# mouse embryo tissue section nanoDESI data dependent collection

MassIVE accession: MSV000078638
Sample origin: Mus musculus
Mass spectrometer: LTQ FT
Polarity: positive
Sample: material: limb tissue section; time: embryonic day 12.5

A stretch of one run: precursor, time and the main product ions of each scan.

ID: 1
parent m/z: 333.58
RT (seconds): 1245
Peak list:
331.405 : 9
316.223 : 20
315.147 : 100
305.258 : 21
301.147 : 44
300.212 : 11
297.677 : 9
296.717 : 13
289.230 : 39
287.294 : 30
277.241 : 13
275.307 : 18
273.302 : 18
259.213 : 12
255.129 : 11
249.136 : 9
241.293 : 12
235.123 : 11
219.191 : 17
205.083 : 12
203.005 : 9
191.103 : 13

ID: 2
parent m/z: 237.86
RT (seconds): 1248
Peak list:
221.146 : 100
220.052 : 27
219.145 : 91
210.016 : 7
209.126 : 7
205.095 : 22
201.131 : 40
195.222 : 12
193.037 : 29
192.045 : 10
191.062 : 27
181.137 : 12
179.144 : 17
177.036 : 40
175.098 : 7
166.984 : 9
163.107 : 13
160.976 : 11
149.131 : 15
136.136 : 21
132.958 : 28
123.108 : 14

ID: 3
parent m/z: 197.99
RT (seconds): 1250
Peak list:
184.041 : 10
183.050 : 12
180.114 : 29
179.124 : 96
169.043 : 19
166.011 : 29
165.024 : 100
161.166 : 12
155.060 : 15
154.144 : 17
153.105 : 25
152.073 : 11
151.088 : 16
141.028 : 11
139.110 : 13
137.036 : 22
131.025 : 22
125.053 : 27
123.084 : 21
110.911 : 9
109.052 : 8
96.979 : 9

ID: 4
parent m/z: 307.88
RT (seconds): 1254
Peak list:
299.346 : 22
290.186 : 9
289.258 : 20
276.824 : 9
270.974 : 7
263.257 : 5
261.271 : 5
249.179 : 8
246.919 : 8
245.030 : 5
242.770 : 22
239.138 : 4
233.250 : 7
179.027 : 13
165.095 : 5
162.067 : 4
149.073 : 4
131.155 : 5
130.080 : 100

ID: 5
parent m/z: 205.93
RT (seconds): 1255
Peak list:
189.059 : 11
188.107 : 63
187.176 : 31
175.024 : 6
161.116 : 5
159.127 : 5
149.072 : 5
147.032 : 100

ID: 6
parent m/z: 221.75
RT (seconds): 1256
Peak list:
207.207 : 14
205.204 : 24
204.181 : 44
203.130 : 100
194.141 : 8
193.218 : 16
190.030 : 19
188.984 : 62
179.159 : 31
178.009 : 86
177.040 : 27
176.001 : 10
175.174 : 48
165.173 : 31
162.882 : 60
153.186 : 26
147.047 : 9
144.895 : 13
137.107 : 17
136.043 : 8
123.040 : 10
100.865 : 13

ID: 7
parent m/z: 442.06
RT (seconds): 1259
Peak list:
425.296 : 6
424.316 : 9
423.265 : 7
415.250 : 6
413.158 : 11
409.208 : 9
399.234 : 50
385.378 : 6
316.134 : 21
315.133 : 100
299.088 : 4
171.009 : 7

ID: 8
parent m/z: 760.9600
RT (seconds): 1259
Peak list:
742.298 : 27
729.785 : 72
728.744 : 60
727.708 : 99
717.056 : 31
714.582 : 25
699.163 : 23
673.332 : 18
618.249 : 21
595.501 : 25
585.856 : 27
577.405 : 18
532.572 : 20
531.456 : 27
522.589 : 24
505.378 : 59
504.462 : 100
503.786 : 57
496.529 : 31
482.914 : 34
478.428 : 66
477.484 : 32

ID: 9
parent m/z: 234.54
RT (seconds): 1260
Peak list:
224.862 : 14
217.164 : 96
216.036 : 100
203.109 : 18
202.138 : 11
198.247 : 9
191.167 : 22
190.159 : 12
188.963 : 9
187.941 : 13
179.012 : 32
177.077 : 6
175.215 : 8
174.202 : 9
173.171 : 49
171.097 : 9
163.100 : 28
131.017 : 8
123.061 : 6
122.089 : 10
113.040 : 9
105.056 : 13

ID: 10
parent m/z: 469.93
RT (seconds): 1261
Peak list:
452.223 : 24
451.273 : 75
437.212 : 28
433.317 : 12
426.129 : 10
425.336 : 20
424.491 : 9
423.336 : 22
409.248 : 17
397.338 : 14
355.098 : 33
353.307 : 16
346.014 : 39
343.225 : 11
330.227 : 17
329.209 : 100
328.125 : 32
327.154 : 14
311.201 : 13
295.267 : 14
232.145 : 15
171.077 : 11

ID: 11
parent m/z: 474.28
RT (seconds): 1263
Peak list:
457.311 : 14
456.331 : 19
455.360 : 51
443.429 : 10
441.320 : 28
431.360 : 16
430.320 : 10
429.215 : 23
427.453 : 16
415.296 : 13
413.132 : 17
385.400 : 12
361.201 : 14
335.219 : 39
299.107 : 11
293.158 : 13
281.285 : 10
268.151 : 18
267.129 : 37
213.039 : 16
200.031 : 100
199.047 : 20

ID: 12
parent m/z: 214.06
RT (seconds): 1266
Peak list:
199.113 : 5
197.195 : 7
196.089 : 18
195.066 : 100
185.165 : 8
183.132 : 8
182.187 : 12
181.087 : 74
177.144 : 25
171.146 : 8
169.037 : 19
168.101 : 5
167.077 : 11
158.040 : 20
154.025 : 5
153.023 : 58
138.911 : 12
129.115 : 5
127.081 : 6
125.043 : 5
115.116 : 5
111.078 : 5

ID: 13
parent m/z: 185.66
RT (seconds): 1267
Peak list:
168.097 : 17
167.080 : 100
157.159 : 16
153.023 : 27
141.048 : 7
138.999 : 9
125.049 : 10
111.086 : 8
109.050 : 5
93.056 : 5
87.119 : 7

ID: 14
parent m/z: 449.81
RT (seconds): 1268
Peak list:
440.275 : 38
433.205 : 54
432.285 : 38
431.444 : 100
430.657 : 25
417.308 : 60
416.261 : 15
412.960 : 26
403.413 : 18
393.033 : 15
391.270 : 25
389.322 : 17
363.324 : 19
349.203 : 15
337.330 : 47
335.932 : 28
331.263 : 15
323.788 : 21
321.242 : 20
308.382 : 36
307.263 : 50
289.887 : 26

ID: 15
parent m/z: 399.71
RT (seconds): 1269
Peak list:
299.099 : 11
298.085 : 43
251.169 : 10
250.128 : 100
136.118 : 4

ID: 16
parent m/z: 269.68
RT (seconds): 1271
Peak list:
254.177 : 7
252.124 : 13
251.085 : 100
241.109 : 16
237.244 : 75
233.199 : 20
227.111 : 12
225.131 : 61
224.205 : 7
223.157 : 26
213.185 : 13
211.221 : 10
209.135 : 45
201.030 : 13
198.931 : 14
197.038 : 13
195.125 : 9
193.064 : 14
183.121 : 17
182.082 : 8
181.052 : 71
164.964 : 13

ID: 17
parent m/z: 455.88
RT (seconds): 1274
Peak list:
441.247 : 12
440.193 : 29
439.264 : 10
438.206 : 25
437.300 : 50
436.368 : 15
424.447 : 39
423.306 : 100
411.251 : 14
409.284 : 13
395.402 : 10
387.185 : 26
384.465 : 12
383.295 : 15
367.282 : 12
341.232 : 11
329.153 : 50
316.283 : 13
315.187 : 55
313.078 : 18
239.041 : 10
171.038 : 11

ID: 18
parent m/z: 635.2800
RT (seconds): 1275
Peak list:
617.108 : 23
560.216 : 9
507.189 : 5
506.177 : 100
488.138 : 5
377.070 : 24
362.174 : 8

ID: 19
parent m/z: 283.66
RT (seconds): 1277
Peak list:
269.211 : 8
267.064 : 12
266.115 : 23
265.098 : 100
255.036 : 30
251.100 : 84
248.200 : 7
247.104 : 18
241.013 : 14
239.063 : 52
237.128 : 54
227.221 : 27
225.187 : 13
223.214 : 21
211.129 : 7
209.034 : 17
197.131 : 19
181.142 : 12
165.059 : 27
153.092 : 9
141.084 : 11
125.135 : 17

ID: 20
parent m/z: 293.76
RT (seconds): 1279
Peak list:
291.131 : 22
289.235 : 13
276.337 : 15
275.180 : 100
263.225 : 11
261.091 : 26
249.223 : 26
247.246 : 13
245.183 : 42
235.216 : 19
221.095 : 17
219.086 : 13
195.135 : 9
193.169 : 13
181.145 : 11
179.217 : 9
165.071 : 10
151.021 : 9
149.094 : 16
123.020 : 11
121.041 : 9
105.022 : 9

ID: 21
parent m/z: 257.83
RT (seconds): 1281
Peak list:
241.079 : 24
240.189 : 16
239.062 : 100
229.109 : 31
228.225 : 17
227.117 : 48
225.052 : 97
221.246 : 25
215.212 : 12
213.063 : 51
212.099 : 12
211.161 : 81
209.181 : 21
201.099 : 22
199.117 : 22
197.002 : 29
187.095 : 18
173.036 : 15
153.021 : 23
145.104 : 12
143.161 : 12
125.036 : 21

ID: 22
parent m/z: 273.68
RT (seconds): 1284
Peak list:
256.214 : 84
255.133 : 100
243.044 : 12
241.178 : 33
229.093 : 17
227.166 : 36
215.104 : 36
213.076 : 18
205.034 : 40
201.170 : 12
185.170 : 7
182.976 : 11
175.089 : 7
160.968 : 13
159.058 : 13
155.045 : 7
152.935 : 8
131.061 : 9
122.920 : 6
110.933 : 11
106.111 : 14
91.036 : 7

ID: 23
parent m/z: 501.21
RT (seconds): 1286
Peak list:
484.340 : 26
483.260 : 54
482.313 : 100
469.355 : 53
468.314 : 24
457.377 : 29
456.298 : 34
455.185 : 33
454.057 : 22
443.222 : 38
442.345 : 28
441.322 : 33
440.275 : 20
432.000 : 20
429.199 : 21
371.269 : 20
358.201 : 30
357.181 : 23
354.221 : 70
353.232 : 26
345.190 : 20
330.316 : 30

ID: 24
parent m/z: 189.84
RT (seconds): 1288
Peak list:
173.225 : 9
172.128 : 100
171.123 : 66
162.005 : 4
161.131 : 22
158.985 : 6
158.028 : 6
157.008 : 30
147.007 : 23
145.010 : 20
144.118 : 97
143.059 : 43
133.034 : 11
130.111 : 23
127.015 : 6
126.049 : 6
121.101 : 9
119.031 : 4
115.024 : 9
81.085 : 4
62.989 : 5

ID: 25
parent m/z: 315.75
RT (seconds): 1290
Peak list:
299.063 : 19
298.132 : 29
297.121 : 95
283.127 : 99
273.106 : 22
272.138 : 13
271.151 : 67
269.044 : 41
259.157 : 20
257.053 : 24
255.302 : 30
246.934 : 72
245.188 : 14
239.123 : 13
203.173 : 100
201.104 : 13
197.108 : 16
187.231 : 62
175.015 : 26
172.998 : 34
171.063 : 16
135.066 : 61

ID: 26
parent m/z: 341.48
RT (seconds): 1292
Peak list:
325.228 : 22
324.221 : 15
323.244 : 60
313.087 : 11
310.199 : 10
309.225 : 48
305.295 : 14
297.166 : 34
296.347 : 100
295.255 : 48
283.099 : 11
282.172 : 15
281.195 : 39
280.304 : 12
279.252 : 19
273.026 : 89
253.232 : 14
251.165 : 18
209.147 : 11
205.046 : 11
203.007 : 12
199.102 : 11

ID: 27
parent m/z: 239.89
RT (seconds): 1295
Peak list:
221.048 : 15
207.096 : 19
196.062 : 8
194.959 : 100
166.994 : 25
163.110 : 5
153.099 : 53
151.010 : 6
135.079 : 17

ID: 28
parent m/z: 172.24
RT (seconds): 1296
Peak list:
164.047 : 8
155.136 : 100
153.842 : 55
153.024 : 50
142.947 : 19
141.026 : 11
140.099 : 44
139.090 : 51
137.064 : 24
131.072 : 12
128.055 : 9
126.991 : 17
125.135 : 18
113.089 : 65
112.131 : 18
111.064 : 89
109.896 : 94
95.070 : 13
89.093 : 18
85.018 : 24
83.005 : 13
56.966 : 10

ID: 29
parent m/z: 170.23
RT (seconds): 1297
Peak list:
161.010 : 5
156.136 : 4
155.064 : 12
153.877 : 19
153.036 : 34
152.042 : 100
151.143 : 20
142.165 : 8
139.001 : 21
138.017 : 41
125.078 : 13
124.148 : 11
123.043 : 12
111.004 : 39
109.963 : 60
108.922 : 18
96.044 : 8
95.054 : 26
75.073 : 11
69.071 : 7

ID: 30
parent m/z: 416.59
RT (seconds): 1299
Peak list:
399.242 : 7
398.198 : 6
397.336 : 7
385.323 : 5
384.209 : 5
383.317 : 9
373.238 : 8
371.233 : 10
359.254 : 4
304.149 : 8
303.179 : 100
302.151 : 50
301.289 : 20
191.062 : 6
190.186 : 5
189.160 : 7
172.078 : 4
171.053 : 6

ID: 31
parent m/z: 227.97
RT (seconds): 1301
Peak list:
209.128 : 6
195.039 : 9
183.071 : 100
181.085 : 5
159.052 : 23
141.048 : 24

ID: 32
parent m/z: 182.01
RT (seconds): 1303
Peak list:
165.058 : 19
163.992 : 7
162.993 : 23
149.016 : 7
137.109 : 7
136.025 : 6
135.017 : 6
124.159 : 5
122.972 : 100

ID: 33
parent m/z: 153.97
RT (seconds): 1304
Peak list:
136.059 : 62
134.964 : 100
123.084 : 6
122.052 : 15
121.044 : 6
111.064 : 14
109.937 : 5
109.087 : 26
108.091 : 4
106.991 : 14
93.083 : 10
83.084 : 7
81.106 : 4
71.068 : 10

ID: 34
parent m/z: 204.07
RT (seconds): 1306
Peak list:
185.053 : 6
175.061 : 44
159.017 : 46
157.076 : 8
147.100 : 4
134.968 : 36
130.129 : 7
129.112 : 100
112.080 : 12

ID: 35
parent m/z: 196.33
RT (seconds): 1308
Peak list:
183.099 : 35
179.113 : 49
178.060 : 41
177.088 : 17
167.129 : 12
165.981 : 11
165.118 : 100
164.098 : 31
163.135 : 26
153.155 : 33
152.036 : 11
151.077 : 19
150.003 : 10
148.893 : 20
139.089 : 22
136.986 : 16
136.019 : 16
135.032 : 16
124.998 : 37
122.061 : 11
121.035 : 13
69.028 : 13

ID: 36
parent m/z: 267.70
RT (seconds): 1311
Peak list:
249.126 : 9
236.145 : 4
235.022 : 7
224.124 : 8
223.036 : 100
209.101 : 7
206.981 : 5
195.166 : 19
193.245 : 4
182.175 : 7
181.030 : 85
162.969 : 28

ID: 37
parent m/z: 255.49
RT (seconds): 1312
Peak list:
237.015 : 38
227.079 : 11
223.102 : 42
219.141 : 7
213.156 : 15
211.168 : 29
209.177 : 31
195.128 : 10
187.092 : 100
182.924 : 37
181.170 : 8
179.170 : 7
169.081 : 14
168.012 : 6
167.210 : 7
165.009 : 28
153.095 : 6
139.151 : 14
125.005 : 19
111.042 : 8
97.099 : 5
95.076 : 5

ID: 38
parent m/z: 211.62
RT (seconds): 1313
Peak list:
194.176 : 25
193.082 : 60
183.112 : 14
180.065 : 4
179.147 : 54
175.165 : 12
167.100 : 100
165.995 : 5
165.055 : 97
153.136 : 9
151.061 : 22
149.074 : 9
139.012 : 13
137.157 : 5
124.976 : 36
122.934 : 30
114.107 : 16
111.001 : 4
82.984 : 5
80.957 : 8
69.098 : 5

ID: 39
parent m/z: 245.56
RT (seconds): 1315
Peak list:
228.110 : 92
226.952 : 100
218.088 : 11
214.249 : 14
213.157 : 90
209.005 : 15
201.034 : 37
199.062 : 39
187.118 : 92
185.203 : 26
184.226 : 27
183.113 : 13
177.068 : 81
175.091 : 17
170.996 : 46
141.088 : 60
139.053 : 18
125.069 : 32
111.045 : 24
102.091 : 12
85.008 : 35
83.025 : 15

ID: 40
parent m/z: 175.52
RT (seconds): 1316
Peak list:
159.095 : 25
158.033 : 54
157.057 : 61
148.140 : 8
146.992 : 100
143.160 : 4
133.123 : 6
132.144 : 12
131.122 : 92
130.058 : 20
128.958 : 28
116.094 : 27
112.098 : 5
107.999 : 20
69.923 : 4
63.038 : 4
59.976 : 24

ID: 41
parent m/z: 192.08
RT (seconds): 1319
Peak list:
179.021 : 10
175.018 : 94
173.987 : 79
172.970 : 35
163.111 : 10
159.202 : 22
155.034 : 10
149.023 : 19
147.945 : 10
146.843 : 15
146.152 : 11
144.965 : 13
135.009 : 100
133.107 : 17
132.053 : 10
131.057 : 15
130.156 : 14
123.836 : 22
122.904 : 27
119.136 : 15
104.982 : 10
63.007 : 14

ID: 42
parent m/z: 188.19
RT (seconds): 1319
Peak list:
171.156 : 41
170.069 : 17
169.054 : 21
160.122 : 7
159.075 : 15
156.027 : 14
155.005 : 100
147.093 : 6
146.093 : 10
144.047 : 6
143.016 : 21
140.979 : 12
131.131 : 19
128.169 : 4
127.163 : 10
126.160 : 5
125.076 : 15
124.014 : 14
111.966 : 6
110.981 : 30
82.917 : 5
69.020 : 9

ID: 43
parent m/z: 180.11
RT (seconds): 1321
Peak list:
163.026 : 14
162.062 : 9
160.928 : 25
152.106 : 5
151.157 : 5
149.080 : 4
147.054 : 5
138.061 : 5
136.995 : 23
135.095 : 14
133.096 : 7
123.059 : 100
121.147 : 6
120.140 : 5
69.041 : 4
57.027 : 6

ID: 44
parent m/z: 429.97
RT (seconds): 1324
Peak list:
413.468 : 18
412.460 : 48
411.131 : 100
397.226 : 63
387.260 : 62
385.215 : 44
383.935 : 35
382.999 : 88
371.231 : 42
369.136 : 37
361.087 : 48
354.394 : 22
341.323 : 24
339.173 : 31
317.152 : 41
310.764 : 18
301.136 : 30
299.143 : 28
287.208 : 18
271.116 : 23
224.986 : 17
203.153 : 19

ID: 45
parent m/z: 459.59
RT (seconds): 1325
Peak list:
442.286 : 25
441.281 : 95
440.428 : 48
429.267 : 30
427.254 : 81
426.202 : 22
423.253 : 20
417.290 : 21
415.363 : 41
414.160 : 32
412.913 : 89
401.258 : 27
400.455 : 24
399.289 : 54
391.128 : 21
387.295 : 29
371.238 : 21
369.174 : 28
347.083 : 100
317.167 : 36
301.181 : 29
235.082 : 57

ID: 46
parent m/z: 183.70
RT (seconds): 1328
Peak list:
166.025 : 21
164.983 : 100
155.085 : 5
151.105 : 22
141.079 : 11
139.031 : 12
137.132 : 5
125.002 : 33
123.051 : 10
109.098 : 5
105.139 : 5
97.085 : 8
69.061 : 5

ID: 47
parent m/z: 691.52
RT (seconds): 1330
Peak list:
673.617 : 30
672.887 : 16
672.275 : 22
661.787 : 14
659.516 : 66
658.165 : 21
649.541 : 17
645.544 : 15
633.461 : 15
631.388 : 20
630.010 : 12
619.033 : 15
603.617 : 12
577.372 : 11
572.567 : 35
571.463 : 100
545.466 : 30
523.537 : 20
517.455 : 11
463.424 : 40
449.394 : 16
435.253 : 26

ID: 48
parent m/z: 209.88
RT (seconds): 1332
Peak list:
193.163 : 11
192.088 : 30
191.052 : 100
180.914 : 14
178.019 : 13
177.106 : 75
173.215 : 9
167.051 : 11
166.122 : 8
165.135 : 31
163.096 : 41
153.126 : 6
151.030 : 41
149.017 : 32
137.095 : 8
135.057 : 7
123.098 : 10
121.068 : 11
110.938 : 36
109.126 : 7
93.064 : 23
80.900 : 6

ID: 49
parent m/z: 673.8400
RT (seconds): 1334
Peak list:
656.168 : 4
655.309 : 14
654.587 : 7
613.331 : 11
555.462 : 5
544.260 : 15
528.373 : 16
527.384 : 100
504.344 : 5
503.360 : 51
400.115 : 5
391.218 : 5
381.338 : 54
315.079 : 32

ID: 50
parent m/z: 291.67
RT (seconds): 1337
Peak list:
275.275 : 15
274.157 : 21
273.081 : 100
272.275 : 35
263.122 : 25
259.128 : 89
254.953 : 44
249.138 : 10
248.114 : 14
247.165 : 44
246.164 : 10
245.109 : 38
235.172 : 17
233.146 : 30
231.102 : 19
229.152 : 18
228.256 : 63
222.957 : 14
219.103 : 22
217.139 : 27
203.154 : 12
179.031 : 13

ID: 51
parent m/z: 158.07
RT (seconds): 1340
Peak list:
139.009 : 11
125.042 : 32
90.986 : 100
89.034 : 73

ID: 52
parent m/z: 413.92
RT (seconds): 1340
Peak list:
302.149 : 18
301.138 : 100
189.030 : 11
171.044 : 8

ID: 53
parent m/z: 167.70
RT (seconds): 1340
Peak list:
151.039 : 39
150.018 : 65
149.012 : 100
144.972 : 6
141.109 : 9
140.019 : 13
139.108 : 43
137.164 : 12
135.143 : 48
126.146 : 13
124.988 : 10
124.063 : 23
122.999 : 40
121.929 : 4
121.075 : 87
111.074 : 15
109.010 : 33
106.997 : 28
99.071 : 13
91.875 : 5
83.080 : 6
80.922 : 5

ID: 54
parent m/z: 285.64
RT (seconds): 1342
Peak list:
268.277 : 100
266.989 : 85
257.155 : 18
253.213 : 75
248.917 : 25
243.182 : 14
242.142 : 12
241.090 : 95
239.189 : 62
227.035 : 19
225.136 : 36
217.040 : 71
212.956 : 21
199.115 : 53
197.130 : 22
195.153 : 36
181.152 : 15
167.186 : 11
165.056 : 46
149.049 : 23
137.047 : 10
134.969 : 10

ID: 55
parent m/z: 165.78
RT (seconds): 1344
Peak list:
149.113 : 11
147.998 : 13
146.941 : 24
133.015 : 5
123.113 : 6
121.091 : 16
120.056 : 100
75.055 : 5

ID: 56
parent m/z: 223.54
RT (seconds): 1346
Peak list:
207.026 : 5
206.059 : 43
205.060 : 14
191.061 : 100
180.113 : 6
179.165 : 66
177.102 : 74
165.040 : 10
163.085 : 23
162.029 : 9
155.087 : 33

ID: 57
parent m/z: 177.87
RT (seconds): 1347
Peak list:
161.075 : 12
160.050 : 13
159.021 : 23
150.085 : 12
149.016 : 100
144.925 : 5
135.087 : 15
133.058 : 11
130.941 : 17
121.028 : 8
105.056 : 10
62.951 : 4

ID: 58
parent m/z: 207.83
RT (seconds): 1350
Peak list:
191.139 : 10
190.059 : 21
189.058 : 46
178.969 : 7
175.959 : 18
175.033 : 59
164.981 : 8
164.061 : 15
163.047 : 100
161.120 : 7
151.103 : 7
149.934 : 6
149.134 : 16
148.082 : 13
147.055 : 22
139.059 : 7
131.137 : 12
123.159 : 6
121.091 : 7
91.043 : 6
80.901 : 8
63.021 : 6

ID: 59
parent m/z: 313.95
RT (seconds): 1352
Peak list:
297.183 : 11
296.122 : 34
295.129 : 72
282.149 : 11
281.145 : 41
277.144 : 24
271.204 : 49
270.197 : 11
269.236 : 100
267.179 : 60
257.220 : 10
255.188 : 15
253.166 : 26
250.924 : 15
245.047 : 18
241.098 : 16
227.031 : 91
222.964 : 14
201.127 : 15
195.076 : 13
183.102 : 11
181.146 : 16

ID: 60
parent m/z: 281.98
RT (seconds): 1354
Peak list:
265.075 : 13
264.143 : 20
263.091 : 42
253.102 : 4
250.243 : 14
249.114 : 29
239.002 : 7
238.201 : 7
237.000 : 100
235.017 : 16
223.189 : 16
221.242 : 10
209.130 : 9
207.169 : 9
195.127 : 70
193.098 : 7
183.160 : 5
181.190 : 8
165.082 : 8
151.057 : 5
138.884 : 4
125.069 : 4

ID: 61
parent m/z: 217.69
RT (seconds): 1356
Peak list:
201.137 : 20
200.060 : 100
199.006 : 83
189.095 : 25
186.056 : 20
185.135 : 51
175.033 : 16
174.041 : 16
173.032 : 39
172.107 : 11
171.022 : 52
161.176 : 15
159.138 : 26
158.208 : 33
157.105 : 44
156.134 : 27
149.037 : 16
146.131 : 18
128.997 : 32
106.058 : 13
102.020 : 11
90.988 : 28

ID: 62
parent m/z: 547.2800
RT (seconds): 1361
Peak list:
530.418 : 21
529.286 : 100
528.419 : 78
515.564 : 54
514.395 : 24
511.354 : 19
510.265 : 21
504.393 : 31
501.176 : 37
500.017 : 16
489.430 : 20
488.393 : 21
487.295 : 36
486.168 : 16
479.065 : 24
478.043 : 18
460.859 : 14
414.461 : 14
329.211 : 14
293.272 : 21
291.348 : 36
277.256 : 14

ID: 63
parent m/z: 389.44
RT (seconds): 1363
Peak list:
372.129 : 13
371.127 : 100
370.161 : 31
358.183 : 9
357.234 : 28
356.312 : 70
353.408 : 9
345.161 : 18
344.243 : 8
343.131 : 25
342.347 : 10
331.355 : 47
330.652 : 15
329.149 : 15
328.152 : 14
327.059 : 10
321.132 : 15
317.198 : 11
316.301 : 9
299.210 : 19
292.202 : 8
275.202 : 11
